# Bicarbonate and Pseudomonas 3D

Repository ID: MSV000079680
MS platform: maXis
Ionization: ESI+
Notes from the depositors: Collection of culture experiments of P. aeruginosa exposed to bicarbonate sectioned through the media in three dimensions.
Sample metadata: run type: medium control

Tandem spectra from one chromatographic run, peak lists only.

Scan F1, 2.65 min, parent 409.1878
strong (>30%): 144.0813 188.0703
medium (5-30%): 86.0626 110.0692 112.0531 139.0828 146.0622 189.0721 189.1577 190.0756 191.0818 225.0936 250.0750 304.0778

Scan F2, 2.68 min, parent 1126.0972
strong (>30%): 188.0707 205.0975
medium (5-30%): 132.0794 146.0602 168.8519 189.0759 190.0762 206.1025 662.2936 709.6753 801.2373 922.0097 923.0038 1050.0944

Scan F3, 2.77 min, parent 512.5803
strong (>30%): 187.1079 357.1776 456.7168
medium (5-30%): 86.0601 166.0711 188.1100 189.0866 231.0991 274.1907 361.1726 375.7133 408.1576 442.7145 454.2261

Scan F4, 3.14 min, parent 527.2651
strong (>30%): 86.0583 129.0674 143.0828 171.0736 189.0868
medium (5-30%): 101.0706 126.0566 127.0870 145.0980 213.1262 286.1768 353.2214 494.9999 495.2533

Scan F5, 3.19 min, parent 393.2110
strong (>30%): 393.2094
medium (5-30%): 110.0589 110.0731 136.0798 149.0210 197.1360 203.0833 210.1147 212.1163 245.1118 246.1312 266.1685 346.2236 360.1651

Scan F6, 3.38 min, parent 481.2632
strong (>30%): 481.2604
medium (5-30%): 110.0756 141.0875 152.0722 181.1010 189.0649 202.1156 213.1424 228.1431 232.1388 261.0638 264.1369 269.1812 345.6653

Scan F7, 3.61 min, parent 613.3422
strong (>30%): 613.3365
medium (5-30%): 46.0424 110.0693 143.0816 180.0739 203.0860 293.2129 433.1722 439.2753 466.2497 472.1573 521.2836 542.2265 592.0973

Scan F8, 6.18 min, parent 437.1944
strong (>30%): 437.1935
weak (<5%): 107.0476 136.0892 185.0847 194.0696 237.1388 245.9339 250.1887 271.0371 288.9163 303.1157 303.1812 330.1982 337.2029

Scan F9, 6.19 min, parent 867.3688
strong (>30%): 453.1689 454.1731
medium (5-30%): 437.1966 455.1691
weak (<5%): 119.0897 133.0866 166.0970 224.7750 244.1726 290.0899 438.1996 445.7319 456.1612 792.3782

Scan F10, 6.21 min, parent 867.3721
strong (>30%): 453.1696 454.1701
medium (5-30%): 187.1051 282.2752 282.7730 287.1588 379.2482 437.1891 438.1979 452.2696 456.1700 466.9118 643.0181 723.8008

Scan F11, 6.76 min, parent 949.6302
strong (>30%): 496.3413 497.3455 498.2534
medium (5-30%): 104.1071 184.0710 376.8946 476.2762 478.3364 479.3410 492.2344 496.3978 496.4336 498.3480 518.3221

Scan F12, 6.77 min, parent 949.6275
strong (>30%): 496.3393 497.3414
medium (5-30%): 153.0743 313.2755 367.2511 377.2958 453.1621 478.3318 496.4087 497.1265 498.2644 498.3419 518.3203 591.3780

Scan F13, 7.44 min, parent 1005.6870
strong (>30%): 524.3712
medium (5-30%): 483.3371 524.4759 525.3776 526.2879 526.3728 527.2780 546.3668
weak (<5%): 104.1044 297.7029 341.3039 366.1393 482.3207 506.3615

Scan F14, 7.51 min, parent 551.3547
strong (>30%): 551.3542
medium (5-30%): 109.0291 116.0720 161.1287 180.0833 184.0761 205.2022 230.1112 251.0887 263.2429 277.2068 301.0149 301.1466 451.3016

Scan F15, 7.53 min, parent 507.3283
strong (>30%): 507.3311
medium (5-30%): 98.0415 113.0592 127.1147 135.0845 172.0703 177.1185 207.0858 228.9606 275.3015 367.3237 368.3259 381.1924 405.4118

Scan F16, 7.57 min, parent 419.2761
strong (>30%): 419.2777
medium (5-30%): 93.0694 109.1039 142.9497 149.0197 158.0751 180.1742 195.1430 197.1307 211.1478 293.1452 321.2511 382.3319 400.2218

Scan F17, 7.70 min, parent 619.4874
strong (>30%): 319.2261 321.2393
medium (5-30%): 118.0830 133.0841 164.9257 221.0766 301.1455 305.2071 321.1983 322.2443 323.2220 356.1732 362.2729 363.2436

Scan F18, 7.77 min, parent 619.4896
strong (>30%): 321.2411 322.2430
medium (5-30%): 98.9925 161.0983 168.1218 184.0748 195.9961 264.8578 295.1393 319.2253 320.2254 321.2042 323.2132 323.2469

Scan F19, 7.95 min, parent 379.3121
strong (>30%): 379.3098
medium (5-30%): 99.0460 135.0939 157.0819 168.0678 182.0835 183.0932 195.0941 200.0664 212.1396 237.1664 252.1041 299.2036 362.3455

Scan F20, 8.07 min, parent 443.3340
strong (>30%): 443.3358
medium (5-30%): 99.0836 109.8693 121.0654 123.1191 135.1123 139.1088 172.0703 192.1387 203.0437 209.0327 262.1539 290.2321 343.2600

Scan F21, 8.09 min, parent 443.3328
strong (>30%): 443.3345
medium (5-30%): 101.0563 107.0847 123.0464 140.0836 155.0109 164.9337 187.1158 229.1654 233.1578 233.2307 296.1512 296.2983 327.0703

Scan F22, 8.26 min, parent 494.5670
strong (>30%): 494.5660
medium (5-30%): 149.0697 168.1503 171.0810 184.0733 209.0814 256.2654 264.1372 270.3242 294.2114 326.1292 395.3017 402.2763 453.2761

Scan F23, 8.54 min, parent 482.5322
strong (>30%): 482.5290
medium (5-30%): 147.1199 181.1012 224.1051 254.2782 255.2856 258.2779 269.2501 282.3140 305.2466 321.6538 435.2273 464.5176 480.5504

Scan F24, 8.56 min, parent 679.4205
strong (>30%): 184.0728 679.4183
medium (5-30%): 69.9627 80.9481 151.0911 321.2383 322.2393 327.2290 349.2296 351.2568 378.3025 434.9541 461.3363 677.4243

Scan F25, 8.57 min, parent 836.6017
strong (>30%): 184.0744
medium (5-30%): 80.0243 104.1066 185.0770 341.3105 389.3685 390.0828 652.6024 718.5033 782.5603 800.5701 819.5906 834.6155 836.6117

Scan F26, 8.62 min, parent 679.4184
strong (>30%): 679.4189
medium (5-30%): 184.0741 322.2437 325.1887 350.2653 379.2834
weak (<5%): 133.0925 185.0763 222.9431 321.2388 324.1870 351.2487 421.2593 673.4221

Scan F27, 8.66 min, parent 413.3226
strong (>30%): 153.0557 413.3228
medium (5-30%): 79.0525 107.0845 119.0831 125.0599 129.1013 135.1192 146.0319 184.0716 184.1230 212.2204 291.2894 303.2571

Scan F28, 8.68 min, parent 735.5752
strong (>30%): 184.0738 379.2820 380.2804
medium (5-30%): 141.0947 185.0778 321.2188 375.2787 377.3041 379.3485 381.2915 407.2913 409.2112 421.2617 422.2574

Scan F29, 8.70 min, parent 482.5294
strong (>30%): 482.5287
medium (5-30%): 101.0613 163.9696 169.0406 177.0867 215.0538 221.0796 248.2585 254.2828 255.2867 268.3057 375.3405 464.5208 465.5187

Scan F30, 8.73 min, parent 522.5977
strong (>30%): 522.5975
medium (5-30%): 124.1071 125.0078 139.1487 154.0521 177.9874 226.2543 255.2416 269.1945 367.2431 368.3868 383.3424 388.7053 483.2845

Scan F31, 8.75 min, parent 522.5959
strong (>30%): 522.5958
medium (5-30%): 95.0862 113.1291 124.0851 132.1048 173.0628 184.0694 196.1050 210.0776 219.0571 286.3274 377.2263 388.2394 479.3644

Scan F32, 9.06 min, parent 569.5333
strong (>30%): 569.5292
medium (5-30%): 104.0741 117.0379 137.1349 147.0838 179.0420 210.2015 283.2646 286.3091 291.2399 312.3018 317.2481 324.6879 551.5272

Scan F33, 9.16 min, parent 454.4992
strong (>30%): 454.4981
medium (5-30%): 101.0746 107.0869 125.1192 132.0683 230.2504 235.0988 255.3024 270.2724 381.3380 391.4031 436.4884 437.4939 452.4875

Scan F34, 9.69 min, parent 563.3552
strong (>30%): 179.0698 197.0820 561.3948 563.3594
medium (5-30%): 107.8658 110.0799 239.0908 425.3983 426.4080 437.3324 448.2606 451.2301 515.4030 560.3977

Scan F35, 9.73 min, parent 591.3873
strong (>30%): 591.3853
medium (5-30%): 98.0632 150.0590 151.1470 177.0947 184.0746 251.1286 403.3212 479.2603 480.2715 517.3201 568.4437 589.4030 589.4473

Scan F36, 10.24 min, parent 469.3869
strong (>30%): 469.3854
medium (5-30%): 240.2664 450.4972
weak (<5%): 81.0695 244.2611 254.2467 254.2829 268.2987 291.2755 341.2037 355.1347 389.3867 467.3486 467.5381

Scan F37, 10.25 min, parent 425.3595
strong (>30%): 425.3603
medium (5-30%): 81.0659 87.0947 93.0733 97.0949 107.0680 124.0847 149.1319 172.1117 183.0374 195.1341 255.1712 309.3352 388.1656

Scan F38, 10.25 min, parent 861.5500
strong (>30%): 415.1732 471.2364 472.2396 527.3017 528.2969 581.2399 637.3018 693.3668
medium (5-30%): 219.1712 472.3008 563.2219 582.2269 637.3457 675.3539

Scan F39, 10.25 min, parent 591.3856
strong (>30%): 111.9268 169.0895 195.0654 213.0762 229.0686 236.0773 309.3282 479.2585 480.2556 481.2778 533.3734 591.3866
medium (5-30%): 310.3667 492.4424

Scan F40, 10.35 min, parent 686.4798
strong (>30%): 251.0895 269.1048 325.1664
medium (5-30%): 205.0847 223.0925 233.0821 233.1244 270.1038 285.1779 290.1411 308.1484 382.2330 385.1797 631.4274

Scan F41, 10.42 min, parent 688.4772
strong (>30%): 251.0910 688.4784
medium (5-30%): 109.0728 176.0885 233.0783 269.1039 308.1501 325.1656 575.3454 577.3560 628.4464 631.4254 685.4844 686.4709

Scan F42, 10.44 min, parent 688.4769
strong (>30%): 251.0918 688.4802
medium (5-30%): 205.0857 233.0825 269.1060 281.1590 308.1548 325.1636 497.1575 576.3414 577.3504 628.4473 660.5825 686.4500

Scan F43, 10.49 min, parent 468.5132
strong (>30%): 468.5132
medium (5-30%): 110.0943 198.2287 212.2377 240.2695 254.2873 272.2982 289.2538 322.3457 326.3004 368.3977 410.4783 425.3779 466.5345

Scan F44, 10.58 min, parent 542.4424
strong (>30%): 539.5916 540.5999
medium (5-30%): 102.0879 121.0718 132.1090 137.1322 165.0966 172.0571 173.1304 181.0513 215.0882 279.1970 283.3229 538.5918

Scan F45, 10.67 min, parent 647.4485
strong (>30%): 535.3188 647.4472
medium (5-30%): 125.0677 138.0907 167.1103 203.1144 220.1467 238.1283 253.0695 269.2444 316.2854 430.3840 536.3263 537.5911

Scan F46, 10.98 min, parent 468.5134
strong (>30%): 254.2811 468.5130
medium (5-30%): 45.9938 91.0552 95.0875 101.0733 109.1058 110.0944 371.2804 448.4601 450.5073 466.2741 466.5057 466.5358

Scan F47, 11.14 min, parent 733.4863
strong (>30%): 733.4854
medium (5-30%): 115.0743 119.0900 150.0715 185.0715 239.0963 251.0998 297.1040 298.1152 339.2898 353.1567 618.3975 621.3649 730.5257

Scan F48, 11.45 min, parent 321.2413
strong (>30%): 97.0640 99.0146 99.0284 105.0702 112.0219 115.1169 273.2150 278.2189 282.2421 296.9768 302.1444 319.1618 319.2957 321.2444

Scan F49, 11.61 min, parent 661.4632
strong (>30%): 661.4636
medium (5-30%): 94.8690 98.0749 121.0687 225.0729 244.1071 269.2431 427.9954 547.3719 549.3499 549.4993 603.4650 658.5253 659.5494

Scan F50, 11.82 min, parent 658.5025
strong (>30%): 225.0762 658.5017
medium (5-30%): 49.9544 137.1046 150.1078 207.0670 208.0670 226.0819 236.1389 319.2411 321.1940 416.2625 546.3792 549.3269

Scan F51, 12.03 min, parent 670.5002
strong (>30%): 670.4996
medium (5-30%): 89.0610 174.1230 181.0501 183.1422 215.1317 265.1098 265.1713 277.1329 311.1972 558.3748 559.3600 655.4709 667.4139

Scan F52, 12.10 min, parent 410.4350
strong (>30%): 410.4355
medium (5-30%): 85.0995 91.0530 107.0863 112.1139 119.0850 132.1019 158.1506 159.1584 167.1433 172.1740 210.1400 263.2775 280.2990

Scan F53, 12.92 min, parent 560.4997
strong (>30%): 560.5009
medium (5-30%): 124.0936 125.0699 131.0897 135.1214 185.0979 208.1081 211.1676 227.1053 228.2331 284.2886 375.2667 471.5699 558.4562
